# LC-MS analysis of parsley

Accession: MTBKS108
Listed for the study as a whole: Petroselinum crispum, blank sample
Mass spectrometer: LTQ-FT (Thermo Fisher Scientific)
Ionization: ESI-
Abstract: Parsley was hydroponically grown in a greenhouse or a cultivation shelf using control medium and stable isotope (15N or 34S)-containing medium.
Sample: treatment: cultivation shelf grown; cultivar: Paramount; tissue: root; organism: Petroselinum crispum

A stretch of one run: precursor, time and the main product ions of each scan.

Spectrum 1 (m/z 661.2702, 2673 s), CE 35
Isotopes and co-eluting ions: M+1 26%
439.2795 [44];
457.2893 [61];
539.2695 [999];
617.3573 [801]

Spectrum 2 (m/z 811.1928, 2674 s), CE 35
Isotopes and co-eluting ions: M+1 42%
767.2816 [999];
768.2870 [503]

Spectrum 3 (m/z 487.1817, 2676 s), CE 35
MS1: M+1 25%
175.0344 [165];
305.2364 [110];
306.2692 [224];
323.1956 [101];
369.2122 [53];
427.3151 [136];
442.1796 [37];
443.1263 [36];
451.1942 [999];
469.2640 [357]

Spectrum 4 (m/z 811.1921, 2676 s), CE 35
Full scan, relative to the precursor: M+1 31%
767.2740 [999];
768.3583 [148]

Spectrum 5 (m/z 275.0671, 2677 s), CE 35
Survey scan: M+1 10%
203.0770 [999];
231.1056 [97]

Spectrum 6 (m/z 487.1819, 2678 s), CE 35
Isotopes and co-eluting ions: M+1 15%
174.9605 [110];
305.2902 [61];
306.2146 [145];
323.1197 [46];
324.2913 [38];
369.2228 [74];
427.3214 [158];
443.0254 [137];
451.1781 [999];
469.0469 [211]

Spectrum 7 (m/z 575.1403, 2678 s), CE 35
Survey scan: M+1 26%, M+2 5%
185.0336 [999];
341.2064 [81];
399.2033 [83];
488.4542 [47];
489.4256 [76];
495.3002 [279];
525.3520 [132];
529.3433 [89];
531.1489 [178];
557.4221 [67]

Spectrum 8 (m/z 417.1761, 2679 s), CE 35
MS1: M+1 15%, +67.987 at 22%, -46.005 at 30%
221.0240 [120];
253.1632 [113];
297.3134 [109];
321.1976 [177];
329.1574 [224];
342.4045 [116];
343.3808 [319];
355.3430 [128];
381.4616 [185];
399.1184 [999]

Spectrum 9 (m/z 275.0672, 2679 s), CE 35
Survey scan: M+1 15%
203.0413 [999];
231.0654 [100]

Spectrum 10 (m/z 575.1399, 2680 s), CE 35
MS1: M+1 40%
184.9612 [999];
283.2238 [54];
389.3729 [67];
489.3967 [52];
495.2230 [760];
503.2725 [62];
515.3010 [66];
525.7945 [134];
529.3527 [125];
531.3575 [440]

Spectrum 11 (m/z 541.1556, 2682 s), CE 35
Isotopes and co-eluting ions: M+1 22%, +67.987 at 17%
159.8932 [33];
173.0016 [46];
203.0168 [999]

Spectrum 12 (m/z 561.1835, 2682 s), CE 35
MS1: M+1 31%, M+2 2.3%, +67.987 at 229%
177.8251 [54];
193.0548 [158];
208.1107 [93];
217.0618 [170];
223.1521 [999];
259.0646 [148];
277.0563 [209];
319.1613 [322];
337.1088 [578];
517.3256 [173]

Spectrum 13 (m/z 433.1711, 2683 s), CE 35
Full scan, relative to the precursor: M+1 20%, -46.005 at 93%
269.0720 [69];
270.1533 [95];
271.0511 [119];
387.1946 [999];
415.1708 [105]

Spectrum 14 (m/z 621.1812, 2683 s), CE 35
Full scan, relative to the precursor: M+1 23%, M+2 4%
269.1167 [324];
283.2910 [566];
445.4108 [489];
561.2197 [999];
574.2255 [199];
577.3561 [352];
579.3527 [265];
585.3442 [181];
602.5731 [427];
603.6736 [308]

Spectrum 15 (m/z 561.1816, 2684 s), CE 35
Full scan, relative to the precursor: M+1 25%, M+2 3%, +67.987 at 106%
177.8305 [120];
193.0248 [141];
208.1314 [176];
217.0577 [98];
223.1562 [999];
277.1469 [272];
319.1224 [434];
337.2325 [488];
517.4286 [39];
543.2136 [41]

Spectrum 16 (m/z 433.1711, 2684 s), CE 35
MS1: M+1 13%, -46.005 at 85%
269.0922 [103];
270.0853 [159];
271.0480 [54];
387.1167 [999];
415.1920 [33]

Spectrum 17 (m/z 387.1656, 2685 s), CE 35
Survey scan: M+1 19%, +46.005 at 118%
181.1770 [75];
183.1164 [223];
202.9644 [30];
225.1218 [172];
327.2172 [999];
341.1329 [77];
345.1649 [628]

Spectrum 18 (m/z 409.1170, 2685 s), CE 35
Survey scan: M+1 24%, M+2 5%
240.9675 [999];
257.0667 [88]

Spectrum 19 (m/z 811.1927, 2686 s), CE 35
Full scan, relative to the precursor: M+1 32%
767.2551 [999]

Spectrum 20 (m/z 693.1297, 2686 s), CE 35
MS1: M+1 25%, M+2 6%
649.1557 [999];
661.3079 [36];
675.3344 [35]

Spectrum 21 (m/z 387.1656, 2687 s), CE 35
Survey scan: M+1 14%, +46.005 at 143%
181.1523 [46];
183.1306 [183];
225.1493 [157];
327.1251 [999];
341.2613 [68];
345.1784 [705]

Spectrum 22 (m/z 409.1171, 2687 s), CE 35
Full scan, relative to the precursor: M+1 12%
241.0640 [999];
257.1191 [77]

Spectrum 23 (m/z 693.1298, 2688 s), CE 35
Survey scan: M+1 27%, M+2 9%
649.1927 [999];
675.3970 [32]

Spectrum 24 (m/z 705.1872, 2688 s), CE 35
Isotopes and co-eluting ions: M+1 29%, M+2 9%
209.1497 [76];
413.2088 [999];
431.3270 [46];
455.1734 [32];
616.9269 [104];
641.2482 [47];
642.0903 [33];
660.8217 [146];
661.5724 [72];
687.3516 [67]

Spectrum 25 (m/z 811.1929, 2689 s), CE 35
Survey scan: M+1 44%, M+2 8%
767.2435 [999]

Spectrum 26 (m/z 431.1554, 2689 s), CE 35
269.0289 [999];
311.0840 [33]

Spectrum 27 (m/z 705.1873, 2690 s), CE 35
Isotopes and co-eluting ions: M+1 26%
209.2443 [71];
413.1696 [999];
616.7807 [120];
660.7385 [68];
661.4252 [30]

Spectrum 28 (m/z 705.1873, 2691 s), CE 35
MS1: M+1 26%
306.0818 [103];
413.2606 [759];
414.2061 [999];
453.1540 [110];
510.2469 [140];
577.8187 [170];
660.0939 [202];
661.2289 [169];
662.1361 [311];
686.9531 [210]

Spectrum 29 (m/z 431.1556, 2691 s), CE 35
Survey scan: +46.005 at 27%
269.0961 [999];
311.1507 [43]

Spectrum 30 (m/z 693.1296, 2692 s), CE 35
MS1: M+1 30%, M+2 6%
633.2994 [49];
643.2781 [39];
649.6870 [399];
650.3673 [999];
661.4229 [189];
662.3899 [32];
675.5192 [288];
676.4650 [96]

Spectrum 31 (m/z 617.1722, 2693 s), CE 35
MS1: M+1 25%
253.1552 [257];
530.8731 [511];
556.2034 [441];
559.3717 [469];
567.4205 [307];
572.9310 [608];
573.7804 [419];
575.4679 [474];
598.4052 [464];
599.2840 [999]

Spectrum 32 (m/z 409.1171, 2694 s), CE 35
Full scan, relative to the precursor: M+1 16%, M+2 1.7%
241.0168 [854];
242.0393 [468];
243.0695 [999];
257.0852 [66];
259.0245 [138]

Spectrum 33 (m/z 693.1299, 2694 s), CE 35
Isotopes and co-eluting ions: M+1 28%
578.7284 [67];
593.4297 [61];
633.4203 [130];
634.5950 [75];
643.4084 [64];
650.1563 [999];
661.2429 [190];
662.5140 [69];
675.4177 [307];
676.4382 [138]

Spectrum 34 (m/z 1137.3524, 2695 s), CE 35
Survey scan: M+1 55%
692.6395 [46];
824.3818 [58];
913.4777 [184];
1005.4470 [999];
1093.0520 [216];
1097.7964 [731];
1108.6716 [160];
1119.6853 [540];
1120.6428 [157]

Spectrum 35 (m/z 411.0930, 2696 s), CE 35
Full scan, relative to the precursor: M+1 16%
239.0258 [48];
241.0405 [961];
242.0178 [625];
242.9906 [999];
257.0185 [148];
257.9696 [75];
259.0714 [108]

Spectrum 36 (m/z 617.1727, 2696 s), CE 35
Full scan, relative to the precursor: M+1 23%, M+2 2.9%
266.0886 [239];
474.2587 [259];
542.3128 [232];
556.3105 [475];
557.2275 [344];
571.3860 [265];
572.4158 [279];
573.3298 [278];
574.2668 [999];
575.2236 [251]

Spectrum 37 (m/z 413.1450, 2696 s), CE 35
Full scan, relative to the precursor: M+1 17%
179.0948 [73];
194.0941 [178];
209.0305 [999]

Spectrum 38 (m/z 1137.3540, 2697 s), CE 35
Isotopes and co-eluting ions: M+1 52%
342.1366 [324];
955.6816 [671];
957.8114 [999];
1093.4098 [708]

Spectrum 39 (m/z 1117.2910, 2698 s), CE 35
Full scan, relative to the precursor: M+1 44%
378.3074 [170];
707.2152 [355];
738.3269 [347];
756.2853 [125];
905.4670 [738];
940.4972 [999];
1031.3501 [266];
1036.9045 [470];
1082.5942 [598];
1099.5840 [133]

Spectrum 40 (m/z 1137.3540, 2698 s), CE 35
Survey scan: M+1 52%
449.2284 [520];
504.5039 [604];
574.6653 [230];
599.9777 [436];
750.7324 [355];
994.4321 [559];
1026.6390 [480];
1045.4147 [999];
1092.6925 [286];
1094.1083 [204]

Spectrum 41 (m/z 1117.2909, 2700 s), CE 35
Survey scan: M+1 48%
488.2332 [601];
547.2060 [999];
657.3018 [779];
715.1649 [359];
805.3176 [365];
955.2866 [402];
1057.1880 [359];
1083.3984 [730];
1099.5059 [917]

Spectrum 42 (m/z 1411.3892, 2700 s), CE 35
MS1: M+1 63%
540.1692 [999];
541.9514 [519];
553.3713 [581];
847.1681 [553];
1218.3861 [346]

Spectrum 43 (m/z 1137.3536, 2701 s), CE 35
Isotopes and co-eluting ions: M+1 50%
464.6826 [999];
832.2269 [894];
932.3130 [412];
962.7474 [883];
994.7115 [551];
1017.6368 [458];
1036.7134 [208];
1076.2522 [229];
1094.2386 [797];
1101.5978 [588]

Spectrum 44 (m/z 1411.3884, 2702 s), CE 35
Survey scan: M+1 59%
1243.3582 [828];
1380.3311 [999]

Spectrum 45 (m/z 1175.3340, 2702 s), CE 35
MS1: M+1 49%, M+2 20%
517.2244 [571];
709.6527 [447];
721.0671 [416];
772.3688 [878];
922.5435 [473];
948.4392 [583];
1001.8083 [879];
1112.3157 [999];
1131.5717 [576];
1148.0740 [693]

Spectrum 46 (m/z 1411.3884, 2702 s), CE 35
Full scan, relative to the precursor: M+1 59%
473.4097 [224];
1025.5819 [192];
1270.5129 [329];
1377.4181 [999]

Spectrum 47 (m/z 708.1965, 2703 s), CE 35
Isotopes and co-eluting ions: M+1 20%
209.1691 [280];
391.2776 [232];
413.1872 [644];
414.1795 [999];
415.2199 [828];
416.2269 [715];
617.8819 [151];
619.7631 [253];
664.4660 [519];
690.4099 [386]

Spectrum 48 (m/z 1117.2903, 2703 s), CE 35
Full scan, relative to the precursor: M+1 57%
441.6509 [172];
448.1823 [109];
562.3153 [71];
611.3079 [70];
844.5841 [64];
901.5951 [76];
912.7441 [60];
986.2928 [92];
1058.8623 [56];
1086.9652 [999]

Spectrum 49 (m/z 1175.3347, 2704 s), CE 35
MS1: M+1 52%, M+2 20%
395.3847 [97];
465.3961 [213];
709.5245 [492];
763.3390 [169];
829.5232 [308];
901.7804 [285];
1066.1201 [343];
1112.8135 [999]

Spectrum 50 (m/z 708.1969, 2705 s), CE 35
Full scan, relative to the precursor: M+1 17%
413.2525 [522];
414.0737 [995];
415.1243 [999];
416.2658 [862];
619.9034 [460];
663.0671 [147];
664.3456 [883];
685.6793 [148];
689.3626 [215];
690.3498 [205]

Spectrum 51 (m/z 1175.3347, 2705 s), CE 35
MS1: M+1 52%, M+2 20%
477.1778 [892];
689.6384 [739];
716.9293 [624];
762.3878 [507];
853.4554 [674];
869.6199 [362];
1000.7220 [515];
1047.6139 [751];
1090.5704 [511];
1123.5374 [999]

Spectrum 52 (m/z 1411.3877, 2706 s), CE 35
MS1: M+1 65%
486.3914 [175];
1155.3425 [165];
1250.0480 [999];
1368.5642 [194]

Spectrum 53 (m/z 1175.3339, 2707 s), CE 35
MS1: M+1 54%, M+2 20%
389.2972 [383];
705.3894 [261];
800.4755 [385];
840.0585 [999];
853.5060 [362];
869.2346 [585];
914.0322 [297];
1001.9647 [435];
1132.2008 [372];
1157.3312 [474]

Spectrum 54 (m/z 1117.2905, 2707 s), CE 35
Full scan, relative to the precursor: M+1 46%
379.1162 [999];
480.9186 [346];
495.3331 [160];
665.3569 [259];
688.0848 [243];
832.0671 [254];
989.4814 [423];
997.4050 [440];
1050.4956 [166];
1066.7421 [434]

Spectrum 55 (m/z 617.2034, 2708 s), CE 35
265.1768 [385];
542.5847 [263];
555.3277 [341];
556.2457 [441];
557.1948 [265];
559.3055 [310];
573.3984 [741];
574.3300 [999];
575.3365 [824];
599.1227 [480]

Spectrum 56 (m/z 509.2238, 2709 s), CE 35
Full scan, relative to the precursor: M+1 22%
463.3470 [999];
465.2325 [38]

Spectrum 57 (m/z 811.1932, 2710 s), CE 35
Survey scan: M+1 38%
767.2785 [999];
768.3319 [228]

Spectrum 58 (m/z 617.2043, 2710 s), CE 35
265.1501 [268];
555.8133 [247];
556.4478 [182];
557.2750 [360];
559.2623 [295];
572.3171 [461];
573.3245 [271];
574.3533 [999];
575.3289 [483];
599.1740 [324]

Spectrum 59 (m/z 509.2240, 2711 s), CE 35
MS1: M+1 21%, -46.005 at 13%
463.3644 [999]

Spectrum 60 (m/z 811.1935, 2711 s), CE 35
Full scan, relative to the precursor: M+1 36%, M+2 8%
767.2767 [999];
768.2851 [90]
